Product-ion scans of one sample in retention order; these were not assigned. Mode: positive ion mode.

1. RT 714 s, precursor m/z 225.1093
72.936 (2617) 72.965 (436) 84.958 (2932) 90.976 (4397) 91.096 (951) 97.965 (5317) 99.941 (9999) 99.973 (999) 119.974 (475) 120.957 (2510) 121.065 (8149) 121.112 (357) 123.077 (1334) 124.113 (3025) 124.999 (3325) 134.871 (1401) 135.894 (2805) 145.015 (477) 147.046 (6674) 156.887 (1349) 169.045 (1983) 173.979 (442) 175.006 (2378) 175.032 (674) 184.094 (1875) 185.106 (6069) 185.143 (712) 210.180 (4726)

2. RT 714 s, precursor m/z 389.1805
71.050 (5000) 83.050 (9999) 86.095 (3838) 119.069 (6728) 121.100 (4502) 151.058 (3252) 151.080 (940) 158.158 (1636) 158.823 (460) 165.091 (3476) 180.110 (5859) 181.056 (879) 187.109 (2524) 191.108 (3271) 196.029 (2925) 206.076 (1682) 206.163 (760) 247.883 (1048) 250.975 (6205) 251.018 (908) 268.871 (1910) 324.117 (2854) 330.940 (2815) 331.175 (1448) 371.170 (1677) 372.176 (2091) 376.100 (1343) 386.942 (3315) 389.175 (6664)

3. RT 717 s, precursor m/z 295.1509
73.026 (3674) 80.994 (215) 84.959 (5688) 85.002 (255) 98.921 (4060) 98.948 (707) 101.057 (3130) 124.967 (3432) 165.052 (1190) 168.151 (993) 199.919 (874) 211.014 (3632) 226.960 (1290) 233.116 (5639) 233.160 (701) 233.202 (255) 234.985 (2362) 235.028 (319) 265.139 (3720) 295.153 (9999)

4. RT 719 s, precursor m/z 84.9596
79.944 (4887) 84.959 (9999)

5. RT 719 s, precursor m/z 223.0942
78.004 (9999) 78.043 (637) 78.061 (272) 97.946 (5878) 97.989 (286) 129.916 (1227) 138.966 (2344) 149.022 (7421) 149.083 (4516) 152.977 (3103) 182.192 (1011) 205.135 (350) 206.055 (7197) 206.117 (878)

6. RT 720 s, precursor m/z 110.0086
68.983 (8852) 79.501 (9999) 79.537 (1175) 82.012 (5122) 83.730 (988) 96.979 (1738)

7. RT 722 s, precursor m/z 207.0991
84.959 (7533) 85.001 (506) 93.069 (6088) 98.983 (6508) 99.004 (954) 120.950 (9677) 120.995 (565) 122.967 (2423) 125.077 (8842) 125.124 (475) 131.062 (8398) 131.113 (493) 139.004 (9999) 139.057 (591) 155.103 (3501) 155.141 (417) 192.110 (5258) 192.167 (295)

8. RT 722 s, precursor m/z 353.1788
76.040 (3689) 80.948 (9999) 110.059 (6200) 121.038 (5313) 128.052 (5123) 136.074 (6738) 145.048 (1969) 149.015 (2383) 154.122 (4093) 161.055 (3076) 174.054 (6107) 174.084 (1036) 177.104 (2367) 178.946 (4916) 179.047 (876) 182.085 (7413) 193.110 (4055) 193.133 (915) 219.897 (5052) 221.138 (4044) 235.022 (1694) 259.022 (3307) 261.940 (1176) 265.142 (1971) 287.207 (2264) 289.332 (1111) 296.994 (2670) 297.128 (1657) 315.853 (5242) 317.025 (1724) 335.180 (3373) 337.199 (4371)

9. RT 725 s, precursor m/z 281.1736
107.975 (1160) 107.994 (215) 108.128 (723) 115.023 (82) 123.042 (2265) 123.080 (165) 127.004 (1156) 135.102 (456) 137.051 (485) 162.085 (684) 165.089 (487) 165.124 (97) 169.082 (1201) 173.099 (135) 179.103 (1233) 182.084 (609) 194.102 (440) 197.079 (374) 198.927 (734) 205.085 (1283) 205.126 (116) 212.939 (2005) 212.988 (108) 213.889 (127) 223.092 (402) 250.140 (889) 251.087 (274) 251.126 (1518) 265.139 (597) 265.154 (291) 267.151 (227) 276.819 (323) 281.174 (9999)

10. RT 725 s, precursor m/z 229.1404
107.047 (3410) 107.090 (245) 112.901 (3820) 112.935 (526) 112.958 (325) 118.845 (1007) 123.008 (2668) 123.019 (1219) 133.087 (2590) 143.084 (1026) 143.094 (971) 148.054 (653) 149.941 (3403) 149.976 (480) 173.114 (2524) 188.950 (2607) 198.930 (687) 210.846 (9999) 229.139 (9042)

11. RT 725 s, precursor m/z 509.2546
161.207 (250) 170.788 (445) 204.891 (507) 208.961 (1570) 209.005 (186) 244.053 (638) 293.081 (713) 293.156 (134) 293.283 (351) 309.061 (973) 336.230 (2693) 336.279 (312) 351.073 (298) 351.675 (552) 357.698 (438) 358.072 (711) 398.117 (406) 398.266 (950) 398.300 (252) 402.802 (258) 405.780 (967) 421.714 (1222) 421.762 (199) 433.141 (137) 434.380 (108) 439.128 (522) 445.794 (472) 453.210 (2052) 453.289 (135) 464.902 (461) 465.214 (340) 474.229 (179) 479.660 (170) 502.440 (242) 509.254 (9999)

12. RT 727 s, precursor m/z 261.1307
99.963 (922) 114.055 (1554) 114.100 (84) 126.963 (353) 128.059 (1549) 128.106 (61) 128.124 (61) 153.021 (615) 162.864 (436) 175.051 (793) 175.995 (549) 191.041 (481) 193.934 (740) 212.944 (2319) 213.012 (118) 213.941 (116) 234.157 (1593) 237.138 (104) 261.129 (9999)

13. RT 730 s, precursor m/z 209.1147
60.986 (6020) 61.017 (668) 84.956 (2380) 109.053 (9999) 109.108 (495) 112.117 (3181) 112.138 (614) 140.935 (5292) 140.967 (369) 140.986 (251) 152.977 (842) 169.113 (1012) 178.090 (3425)

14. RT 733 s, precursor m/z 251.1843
60.051 (5790) 61.052 (7397) 61.069 (1496) 65.970 (1693) 77.040 (9999) 77.077 (591) 81.067 (1035) 84.959 (3672) 95.050 (1593) 95.084 (4111) 109.064 (7455) 109.105 (482) 109.116 (252) 111.043 (8402) 111.090 (446) 123.042 (1466) 123.116 (3867) 150.065 (3571) 150.111 (302) 167.037 (7660) 177.018 (7919) 177.058 (676) 177.077 (633) 193.079 (2666) 196.039 (252) 205.116 (1472) 205.129 (799)

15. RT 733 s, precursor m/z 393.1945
72.079 (2345) 110.104 (1434) 148.165 (310) 179.009 (1586) 179.041 (272) 188.087 (1583) 206.830 (908) 229.883 (175) 247.899 (723) 273.875 (922) 290.209 (470) 305.355 (2629) 307.078 (1739) 307.144 (120) 314.083 (1803) 335.848 (1076) 335.877 (335) 337.167 (709) 345.154 (481) 352.297 (1490) 357.846 (1018) 359.727 (1180) 377.281 (361) 386.828 (268) 393.194 (9999)

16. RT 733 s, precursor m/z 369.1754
81.032 (3725) 81.082 (208) 110.033 (1778) 123.041 (5273) 135.084 (3471) 135.138 (300) 149.095 (1976) 183.063 (6064) 183.131 (463) 189.050 (1186) 220.917 (204) 228.098 (225) 254.895 (4123) 254.959 (223) 260.292 (388) 272.896 (1308) 272.931 (303) 275.116 (5722) 275.206 (304) 277.097 (3159) 286.896 (1412) 310.066 (556) 311.299 (227) 339.136 (1078) 340.145 (5917) 348.151 (9999) 348.225 (630) 352.215 (1382) 369.179 (3415)

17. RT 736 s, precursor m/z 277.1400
115.005 (4462) 115.068 (161) 146.858 (1437) 154.098 (3859) 197.828 (2593) 218.162 (421) 227.130 (3015) 242.912 (3408) 242.939 (805) 277.139 (9999)

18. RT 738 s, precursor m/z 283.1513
77.907 (471) 80.022 (4150) 80.044 (411) 91.012 (809) 93.030 (5629) 93.078 (286) 101.059 (1987) 117.067 (3881) 117.118 (287) 123.081 (1809) 125.042 (2176) 125.057 (377) 135.013 (607) 164.948 (6010) 197.065 (1234) 225.088 (2070) 225.144 (189) 251.123 (5546) 265.776 (1286) 283.149 (9999)

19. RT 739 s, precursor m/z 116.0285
60.984 (9037) 61.019 (544) 70.065 (4560) 72.082 (2563) 72.988 (9999) 76.996 (2541) 86.017 (2610) 88.992 (6454) 89.046 (265)

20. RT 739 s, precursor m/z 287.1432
71.049 (505) 101.060 (2956) 101.117 (250) 107.083 (921) 109.092 (659) 141.916 (3396) 143.084 (1546) 166.096 (2474) 173.047 (6303) 173.122 (172) 181.060 (4621) 181.116 (234) 215.092 (2573) 215.123 (4492) 215.197 (172) 223.212 (729) 228.282 (401) 242.169 (587) 266.858 (2112) 270.231 (455) 287.144 (9999)

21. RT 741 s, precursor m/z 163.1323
62.981 (3293) 63.014 (268) 79.053 (9999) 79.086 (845) 89.059 (2490) 108.059 (3808) 108.090 (576) 120.083 (5566) 133.051 (6479) 133.112 (307) 146.020 (3574)

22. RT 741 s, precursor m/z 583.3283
72.080 (1483) 86.097 (2123) 132.986 (414) 242.115 (182) 279.074 (330) 288.146 (275) 300.860 (296) 311.864 (564) 391.799 (602) 397.036 (210) 400.164 (147) 406.714 (528) 418.013 (151) 449.055 (306) 449.837 (195) 464.175 (292) 464.231 (425) 466.063 (1124) 470.767 (1196) 490.968 (146) 496.656 (453) 496.725 (167) 503.970 (244) 524.759 (279) 537.956 (577) 538.848 (150) 540.096 (708) 553.084 (807) 567.228 (622) 583.327 (9999)

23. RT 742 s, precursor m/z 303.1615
68.964 (3933) 90.975 (9999) 91.018 (369) 96.923 (5009) 99.044 (8212) 100.082 (4516) 116.994 (2096) 130.008 (4011) 130.047 (262) 157.053 (4482) 162.115 (1017) 186.818 (1645) 204.012 (4118) 209.091 (2805) 209.126 (344) 247.057 (4641) 266.101 (2658) 273.142 (4533)

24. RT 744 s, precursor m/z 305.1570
78.054 (855) 130.047 (745) 130.064 (477) 136.057 (503) 154.063 (64) 189.994 (147) 193.095 (258) 249.039 (814) 249.912 (73) 264.979 (640) 265.032 (55) 266.023 (1067) 266.114 (59) 274.140 (505) 276.159 (53) 276.257 (71) 289.140 (460) 305.155 (9999)

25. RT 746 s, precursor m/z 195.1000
84.958 (6572) 91.053 (2712) 91.081 (297) 91.096 (552) 105.958 (2993) 119.919 (9379) 119.951 (711) 150.912 (2710) 160.040 (3061) 160.062 (596) 161.976 (9999) 162.010 (1485) 168.096 (3508) 180.057 (1072) 188.214 (604)

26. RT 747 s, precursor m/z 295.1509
122.042 (3877) 122.091 (250) 123.039 (1535) 123.114 (3415) 171.931 (3193) 179.064 (236) 187.990 (846) 188.865 (151) 197.182 (487) 205.859 (2171) 205.884 (534) 205.919 (196) 208.167 (2218) 208.192 (536) 208.215 (150) 221.107 (468) 232.868 (2441) 236.928 (1512) 237.114 (2370) 247.959 (317) 251.056 (2939) 251.143 (172) 255.057 (2099) 255.100 (148) 264.154 (803) 265.142 (552) 277.144 (1120) 277.192 (106) 295.151 (9999)

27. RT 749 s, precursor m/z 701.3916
70.064 (389) 90.976 (695) 90.995 (140) 106.013 (199) 120.078 (614) 164.043 (290) 173.186 (163) 208.819 (129) 236.299 (264) 299.178 (542) 357.210 (954) 376.031 (488) 438.985 (701) 477.454 (186) 498.838 (208) 532.803 (1016) 538.533 (157) 596.340 (543) 617.912 (355) 618.698 (346) 619.142 (1053) 624.832 (276) 637.690 (533) 693.190 (173) 699.122 (1871) 699.258 (114) 699.842 (297) 701.392 (9999)

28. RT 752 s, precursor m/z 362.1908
84.958 (1721) 98.119 (332) 108.002 (2077) 145.018 (535) 149.105 (3669) 149.137 (518) 158.961 (965) 159.073 (376) 160.846 (749) 206.877 (1534) 271.017 (3166) 284.881 (1333) 289.142 (2230) 291.244 (786) 298.809 (2917) 334.766 (392) 362.195 (9999)

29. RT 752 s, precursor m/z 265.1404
82.944 (9682) 84.958 (5126) 108.085 (1390) 137.026 (6904) 141.934 (4399) 153.936 (3894) 178.116 (5136) 178.161 (546) 180.982 (4804) 198.061 (9403) 206.148 (8315) 207.101 (4609) 209.128 (1087) 265.143 (9999)

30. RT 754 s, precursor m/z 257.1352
95.882 (83) 98.904 (267) 109.062 (554) 110.034 (1235) 110.066 (97) 127.049 (312) 159.113 (610) 173.010 (2207) 173.067 (69) 205.180 (552) 257.134 (9999)

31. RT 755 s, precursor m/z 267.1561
68.979 (546) 74.929 (2110) 74.954 (232) 80.051 (2203) 85.063 (1448) 100.020 (1407) 121.049 (6201) 121.105 (145) 126.980 (1700) 156.037 (1318) 181.079 (1815) 186.881 (5678) 186.934 (290) 186.961 (231) 191.103 (992) 200.938 (4455) 200.991 (375) 207.070 (1815) 207.116 (186) 209.114 (4367) 209.156 (404) 209.189 (2629) 209.754 (1202) 211.052 (463) 211.199 (506) 221.033 (2678) 222.843 (1214) 227.033 (3415) 227.055 (5375) 227.092 (359) 227.125 (233) 251.122 (3759) 251.169 (405) 267.154 (9999)

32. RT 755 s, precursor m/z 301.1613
80.049 (7182) 80.072 (837) 80.089 (486) 80.946 (9999) 99.042 (7270) 99.070 (664) 99.122 (298) 174.875 (2347) 220.145 (4643) 225.022 (4138) 241.121 (4301) 301.162 (9418)

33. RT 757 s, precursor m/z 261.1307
113.024 (113) 144.079 (140) 153.022 (1487) 163.937 (281) 164.105 (1089) 164.133 (143) 164.155 (72) 190.039 (1102) 215.110 (225) 217.118 (1391) 261.132 (9999)

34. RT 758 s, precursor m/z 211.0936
70.064 (1218) 85.012 (413) 85.019 (298) 85.046 (1316) 95.083 (5219) 107.855 (207) 123.011 (9999) 123.060 (679) 127.008 (3662) 131.928 (3037) 138.963 (6420) 153.974 (2993) 166.877 (2861) 169.126 (291) 193.131 (1826) 195.066 (6323) 195.093 (1203) 195.135 (251)

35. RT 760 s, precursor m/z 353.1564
96.921 (803) 125.057 (1195) 139.075 (3012) 139.127 (366) 160.037 (2890) 162.126 (3573) 169.024 (1378) 174.055 (1882) 174.085 (351) 211.063 (503) 225.983 (531) 239.058 (585) 244.243 (506) 264.264 (414) 290.099 (1942) 295.789 (375) 305.183 (1720) 308.854 (266) 310.129 (535) 312.054 (430) 317.095 (384) 335.138 (1099) 335.163 (320) 353.157 (9999)

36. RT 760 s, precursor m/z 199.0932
62.059 (9687) 69.069 (2656) 71.087 (590) 85.062 (8485) 85.101 (443) 88.077 (4316) 88.119 (370) 91.123 (377) 96.960 (8466) 96.987 (868) 98.029 (6899) 98.067 (344) 102.090 (6703) 102.141 (332) 102.993 (2108) 108.043 (2292) 113.959 (2824) 115.978 (5419) 116.006 (590) 116.984 (4587) 121.063 (3715) 125.120 (352) 142.159 (9999) 155.142 (8798) 155.192 (1255) 160.991 (6655) 161.045 (557) 162.978 (6401) 168.966 (3269) 180.903 (6235) 180.982 (372) 182.095 (7240)

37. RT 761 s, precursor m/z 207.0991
64.016 (7114) 64.040 (539) 95.117 (1743) 104.908 (2461) 109.100 (7421) 119.074 (9999) 166.122 (5815) 173.163 (1224)

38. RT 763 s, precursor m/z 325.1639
73.027 (8695) 73.070 (434) 100.988 (2722) 138.085 (9999) 138.107 (1672) 138.135 (559) 143.031 (5688) 197.074 (2081) 232.124 (1525) 243.029 (6845) 246.013 (6489) 251.124 (3491) 267.311 (912) 269.070 (4194) 284.160 (360) 293.170 (4943) 295.305 (1629) 308.148 (4033) 325.165 (7948)

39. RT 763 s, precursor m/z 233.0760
60.974 (1459) 96.917 (685) 101.059 (9999) 101.103 (521) 131.084 (2374) 131.932 (3396) 138.979 (1127) 145.018 (1339) 151.902 (2790) 176.141 (1086) 186.187 (720) 189.807 (410) 190.046 (279) 218.154 (895) 218.167 (518)

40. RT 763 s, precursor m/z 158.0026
60.987 (9569) 61.026 (330) 72.987 (4558) 73.075 (594) 73.096 (1116) 80.964 (3740) 86.009 (4978) 87.033 (590) 107.076 (552) 109.883 (1982) 114.035 (5024) 114.057 (833) 114.079 (345) 114.088 (366) 116.975 (9999) 117.010 (503) 117.039 (280) 137.997 (1617)

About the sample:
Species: Homo sapiens
MS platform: 6540 Q-TOF LC/MS
Sample: treatment: anti-CD3/CD28 antibodies; time: 16 h; material: MAIT cells (CD161+ TCR Va7.2+), intracellular extract
Title: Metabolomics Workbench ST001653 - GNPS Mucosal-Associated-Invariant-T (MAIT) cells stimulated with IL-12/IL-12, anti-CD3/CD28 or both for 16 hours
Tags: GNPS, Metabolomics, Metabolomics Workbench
